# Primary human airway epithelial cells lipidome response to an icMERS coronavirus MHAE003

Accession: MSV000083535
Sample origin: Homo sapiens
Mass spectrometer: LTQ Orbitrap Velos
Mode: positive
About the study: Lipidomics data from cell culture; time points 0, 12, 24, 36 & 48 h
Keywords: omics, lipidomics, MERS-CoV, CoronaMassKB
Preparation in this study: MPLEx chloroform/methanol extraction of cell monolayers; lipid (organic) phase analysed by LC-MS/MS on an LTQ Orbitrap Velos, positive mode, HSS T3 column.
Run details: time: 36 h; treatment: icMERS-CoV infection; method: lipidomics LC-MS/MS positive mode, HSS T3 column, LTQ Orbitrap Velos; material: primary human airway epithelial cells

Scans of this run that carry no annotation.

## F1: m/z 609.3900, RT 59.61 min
tall, above 33% of base peak: m/z 496.2669 497.2704 553.3329
medium, 8-33%: m/z 440.2054 441.2084 552.3286 609.3958
short, below 8%: m/z 605.5242

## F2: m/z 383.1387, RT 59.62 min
tall, above 33% of base peak: m/z 327.2514
medium, 8-33%: m/z 327.9298

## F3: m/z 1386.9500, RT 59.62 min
tall, above 33% of base peak: m/z 342.3668 363.8708 451.0494 790.0901 872.6516 1021.1885 1198.0026 1219.9149 1343.6324 1365.1017

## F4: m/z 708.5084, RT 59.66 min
tall, above 33% of base peak: m/z 496.2665 552.3300 608.3920
medium, 8-33%: m/z 495.2622 551.3277 607.3896 664.4572
short, below 8%: m/z 327.0734 440.1949

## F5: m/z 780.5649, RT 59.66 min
tall, above 33% of base peak: m/z 390.4195 391.4124 639.8716 762.9928
medium, 8-33%: m/z 362.4170 389.4429 392.3730 420.4245 736.9421 761.9047

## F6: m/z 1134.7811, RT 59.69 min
tall, above 33% of base peak: m/z 629.9989 631.0499 648.9516 1107.8142
medium, 8-33%: m/z 493.5943 500.5520 556.9540 991.7242 1117.1752 1125.1708

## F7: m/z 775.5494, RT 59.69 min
tall, above 33% of base peak: m/z 184.0728
medium, 8-33%: m/z 185.0763 186.0780 634.5753
short, below 8%: m/z 113.1072 327.0755 495.2401 551.3094 629.2106 718.7191

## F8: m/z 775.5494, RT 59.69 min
tall, above 33% of base peak: m/z 634.8271
medium, 8-33%: m/z 184.2094 632.8926 633.8539
short, below 8%: m/z 663.8456

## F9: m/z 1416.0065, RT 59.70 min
tall, above 33% of base peak: m/z 633.6436 1136.3247 1200.9792 1236.3888 1246.3608 1315.9906
medium, 8-33%: m/z 524.5920 669.8561 786.9940 794.5985

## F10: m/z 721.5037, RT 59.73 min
tall, above 33% of base peak: m/z 184.1974 579.9592 581.0716 664.5128
medium, 8-33%: m/z 184.9580 332.8746 353.2637 400.3190 522.8060 665.3506

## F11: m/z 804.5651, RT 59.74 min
tall, above 33% of base peak: m/z 663.6885
medium, 8-33%: m/z 184.2123 746.8982 755.4164
short, below 8%: m/z 605.7963 607.6321 619.8263 746.0673 786.9153

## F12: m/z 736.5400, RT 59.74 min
tall, above 33% of base peak: m/z 184.0729 266.2837
medium, 8-33%: m/z 185.0762 292.2990 495.2603
short, below 8%: m/z 186.0767 204.8370 496.2669 551.3245 606.5491

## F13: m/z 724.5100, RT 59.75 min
tall, above 33% of base peak: m/z 663.7371 664.6670 665.7100 681.7582 706.8141
medium, 8-33%: m/z 364.4369 667.8407 668.7616 705.8744 707.8680

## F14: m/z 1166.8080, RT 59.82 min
tall, above 33% of base peak: m/z 680.9576 1005.1185
medium, 8-33%: m/z 309.6680 522.4437 603.0476 642.6561 842.6403 1091.1665 1107.4113 1148.9043

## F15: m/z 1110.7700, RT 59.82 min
tall, above 33% of base peak: m/z 498.8050 589.2156 686.8013 716.9749 904.0917 935.5438 1023.3762 1026.0773 1059.4059 1093.3514

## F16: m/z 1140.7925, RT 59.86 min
tall, above 33% of base peak: m/z 311.6694 654.9871 1109.0953
medium, 8-33%: m/z 443.6884 581.5025 817.2297 960.9880 977.7506 978.9144 1123.1223

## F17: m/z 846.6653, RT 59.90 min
tall, above 33% of base peak: m/z 661.8188
medium, 8-33%: m/z 659.8385 660.8420 788.9839 828.8197
short, below 8%: m/z 591.7413 705.7715 787.9520

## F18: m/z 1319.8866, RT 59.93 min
tall, above 33% of base peak: m/z 541.4452 616.2083 630.8711 766.7765 955.0787 1027.0033 1079.3318 1117.1812 1152.0360 1261.1555

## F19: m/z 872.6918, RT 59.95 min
tall, above 33% of base peak: m/z 687.9440
medium, 8-33%: m/z 815.0164
short, below 8%: m/z 617.8357 855.0752

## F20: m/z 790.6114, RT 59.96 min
tall, above 33% of base peak: m/z 184.0729
medium, 8-33%: m/z 185.0765 186.0771
short, below 8%: m/z 124.9994 264.2682

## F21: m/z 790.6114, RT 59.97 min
tall, above 33% of base peak: m/z 606.8018
medium, 8-33%: m/z 184.1622 605.8242
short, below 8%: m/z 185.1796 607.7543 611.9696

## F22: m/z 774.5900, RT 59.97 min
tall, above 33% of base peak: m/z 184.1219 633.8074
medium, 8-33%: m/z 631.8599 632.8527
short, below 8%: m/z 185.0490 634.4175 756.9653

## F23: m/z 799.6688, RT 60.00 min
tall, above 33% of base peak: m/z 184.1359
medium, 8-33%: m/z 185.1673 782.9049
short, below 8%: m/z 659.7979

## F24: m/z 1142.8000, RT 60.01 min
tall, above 33% of base peak: m/z 638.9282 656.8941 981.1229
medium, 8-33%: m/z 637.9485 641.0565 658.0386 818.9161 1061.4238 1125.2200
short, below 8%: m/z 980.0305

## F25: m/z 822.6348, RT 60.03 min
tall, above 33% of base peak: m/z 184.1940 681.8403
medium, 8-33%: m/z 556.6089 642.9041 762.8511 763.8525
short, below 8%: m/z 661.0269 804.8418

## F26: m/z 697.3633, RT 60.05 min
tall, above 33% of base peak: m/z 323.3907 680.4252
medium, 8-33%: m/z 305.3528 340.0887
short, below 8%: m/z 679.0936

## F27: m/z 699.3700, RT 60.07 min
tall, above 33% of base peak: m/z 325.3936 681.5875 682.4799
medium, 8-33%: m/z 305.3818 340.2184 342.1206 680.7673
short, below 8%: m/z 341.1965

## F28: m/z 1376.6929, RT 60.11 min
tall, above 33% of base peak: m/z 525.5118 738.0851 787.8813 1174.5417 1284.0856 1359.5560
medium, 8-33%: m/z 588.7903 986.1031 1060.2601 1326.7552

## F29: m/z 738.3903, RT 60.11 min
tall, above 33% of base peak: m/z 663.7434 695.7600
medium, 8-33%: m/z 420.6557 597.9431 606.6409 639.7511 679.9260 694.8673 719.9592 720.9789

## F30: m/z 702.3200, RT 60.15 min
tall, above 33% of base peak: m/z 390.4693 684.8066
medium, 8-33%: m/z 365.7077 392.4459 684.0419
short, below 8%: m/z 338.8290 561.7982 685.8288

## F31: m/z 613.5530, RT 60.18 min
tall, above 33% of base peak: m/z 594.8928 595.8338
medium, 8-33%: m/z 357.3360 358.2418 539.8853 557.6415 577.8025
short, below 8%: m/z 280.3324 482.7383 510.8059

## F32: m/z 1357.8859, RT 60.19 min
tall, above 33% of base peak: m/z 1067.0966 1113.5129
medium, 8-33%: m/z 596.7379 788.9161 812.8524 984.0594 993.1608 1155.3546 1165.6666 1322.5278

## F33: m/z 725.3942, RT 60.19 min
tall, above 33% of base peak: m/z 364.4236
medium, 8-33%: m/z 363.4474 669.8168 708.7572
short, below 8%: m/z 388.4630 608.9218 682.6432 707.8767

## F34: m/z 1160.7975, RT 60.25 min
tall, above 33% of base peak: m/z 412.1199 466.4419 655.8887 657.0388 674.7832 698.2887 818.1069 1143.5765
medium, 8-33%: m/z 716.9028 999.1489

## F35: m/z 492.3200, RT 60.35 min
tall, above 33% of base peak: m/z 473.6544 474.6809
medium, 8-33%: m/z 447.6573 456.7538
short, below 8%: m/z 111.1292 434.6766 435.7216 449.7125 450.7195 455.6656

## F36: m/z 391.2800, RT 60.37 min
tall, above 33% of base peak: m/z 131.1696 133.1271 137.1696 149.1922 187.2247
medium, 8-33%: m/z 175.2177 294.0679

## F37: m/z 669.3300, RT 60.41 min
tall, above 33% of base peak: m/z 650.8716 651.8787
medium, 8-33%: m/z 632.8471 652.5950
short, below 8%: m/z 613.6599 633.9991

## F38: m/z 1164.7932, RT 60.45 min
tall, above 33% of base peak: m/z 755.9519 1147.0712
medium, 8-33%: m/z 281.7771 570.5808 660.9482 782.0867 829.6674 891.8806 1003.1458 1029.4139

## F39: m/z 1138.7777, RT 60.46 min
tall, above 33% of base peak: m/z 507.0367 509.5190 575.4705 578.5200 650.8822 652.9540 797.8274 1084.6134 1107.1741 1120.9857

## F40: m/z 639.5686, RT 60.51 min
tall, above 33% of base peak: m/z 621.8668
medium, 8-33%: m/z 583.6117 603.9106 604.8324 621.0533 622.7739
short, below 8%: m/z 317.3096 527.7063 565.8573 581.7479

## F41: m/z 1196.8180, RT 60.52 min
tall, above 33% of base peak: m/z 711.0433 873.2144 1035.2631 1179.3181
medium, 8-33%: m/z 429.3559 620.5248 755.2252 939.9861 1121.0549 1159.2325

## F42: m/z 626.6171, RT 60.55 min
tall, above 33% of base peak: m/z 568.8111 608.7553
medium, 8-33%: m/z 570.6095 609.5698
short, below 8%: m/z 299.3685 552.6979 563.7249 567.3458 569.7592 590.8341

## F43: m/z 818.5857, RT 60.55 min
tall, above 33% of base peak: m/z 184.0728
medium, 8-33%: m/z 185.0763 186.0771 373.2404
short, below 8%: m/z 146.9815 179.9814 187.0805 441.2052 677.5455 759.5215

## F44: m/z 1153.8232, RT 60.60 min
tall, above 33% of base peak: m/z 498.5844 526.3781 1137.2972
medium, 8-33%: m/z 516.5228 536.5121 545.5527 549.4036 831.0764 1123.0649 1123.8157

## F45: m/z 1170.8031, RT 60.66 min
tall, above 33% of base peak: m/z 607.7927 666.8179 683.7679 684.9945 846.9196 1009.1428 1053.1545 1069.6932 1153.3326 1154.5343

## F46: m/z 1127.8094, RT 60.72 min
tall, above 33% of base peak: m/z 489.4031 1030.2913 1084.2512 1092.1968 1110.0538
medium, 8-33%: m/z 1005.1539 1039.8834 1050.2991 1082.2292 1110.6735

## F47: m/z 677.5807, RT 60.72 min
tall, above 33% of base peak: m/z 439.2019 495.2646 509.2805 551.3275 565.3435
medium, 8-33%: m/z 184.0729 313.2726 383.1390 621.4062
short, below 8%: m/z 314.2790

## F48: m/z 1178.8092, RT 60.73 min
tall, above 33% of base peak: m/z 693.0021
medium, 8-33%: m/z 791.1705 855.0616 874.5435 897.4783 1017.0417 1043.7388 1067.4390 1144.2706 1161.3185

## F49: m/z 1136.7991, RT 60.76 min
tall, above 33% of base peak: m/z 303.2303 306.2953 522.2940 632.9116 634.5295 768.2173 813.1924 883.9020 1002.4419 1068.8525

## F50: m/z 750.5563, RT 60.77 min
tall, above 33% of base peak: m/z 184.0728
medium, 8-33%: m/z 120.9657 164.0078 185.0767 186.0778 283.2620 284.2665 292.3009 361.2732 707.4969

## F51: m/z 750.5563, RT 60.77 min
tall, above 33% of base peak: m/z 184.1413 390.4447 609.7846 663.6311 707.7693 732.9443
medium, 8-33%: m/z 185.1665 607.8945 692.8864 731.9625

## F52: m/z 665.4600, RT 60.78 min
tall, above 33% of base peak: m/z 608.6370 609.5999
medium, 8-33%: m/z 607.7139
short, below 8%: m/z 552.5574

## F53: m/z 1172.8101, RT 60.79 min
tall, above 33% of base peak: m/z 668.9685 686.9038 1011.1213 1155.2323
medium, 8-33%: m/z 628.0392 644.9317 848.7249 1031.1255 1034.1868 1113.3890

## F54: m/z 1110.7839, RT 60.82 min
tall, above 33% of base peak: m/z 409.0453 624.9557 664.7128 676.2953 786.2568 948.8109 1012.5406 1093.2184
medium, 8-33%: m/z 627.9550 871.0398

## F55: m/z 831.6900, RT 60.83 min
tall, above 33% of base peak: m/z 184.0895
medium, 8-33%: m/z 646.8645 668.8763 669.8595 813.9962
short, below 8%: m/z 667.9053 690.8949 773.8201

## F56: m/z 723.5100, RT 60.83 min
tall, above 33% of base peak: m/z 184.1572 663.7061 664.6879 677.6510 678.6697 704.9380 705.9202 706.7340
medium, 8-33%: m/z 599.7656 622.6769

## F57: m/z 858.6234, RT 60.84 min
tall, above 33% of base peak: m/z 673.8737
medium, 8-33%: m/z 184.1842 717.8729
short, below 8%: m/z 603.8530 674.7860 717.0853 800.8918 841.1115

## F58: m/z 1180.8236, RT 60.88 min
tall, above 33% of base peak: m/z 694.9015 857.2341 1019.3895
medium, 8-33%: m/z 506.5560 593.4464 652.9535 676.8271 696.3446 838.9620 938.8029

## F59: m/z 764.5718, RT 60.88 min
tall, above 33% of base peak: m/z 184.0729 365.3407
medium, 8-33%: m/z 185.0764 186.0774
short, below 8%: m/z 95.0856 100.1120 124.9995 292.2991 293.3032

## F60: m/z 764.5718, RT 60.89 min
tall, above 33% of base peak: m/z 665.7017
medium, 8-33%: m/z 184.1344 185.0019 579.7433 663.6854 664.7366 721.7877
short, below 8%: m/z 578.8589 623.8387 746.9796
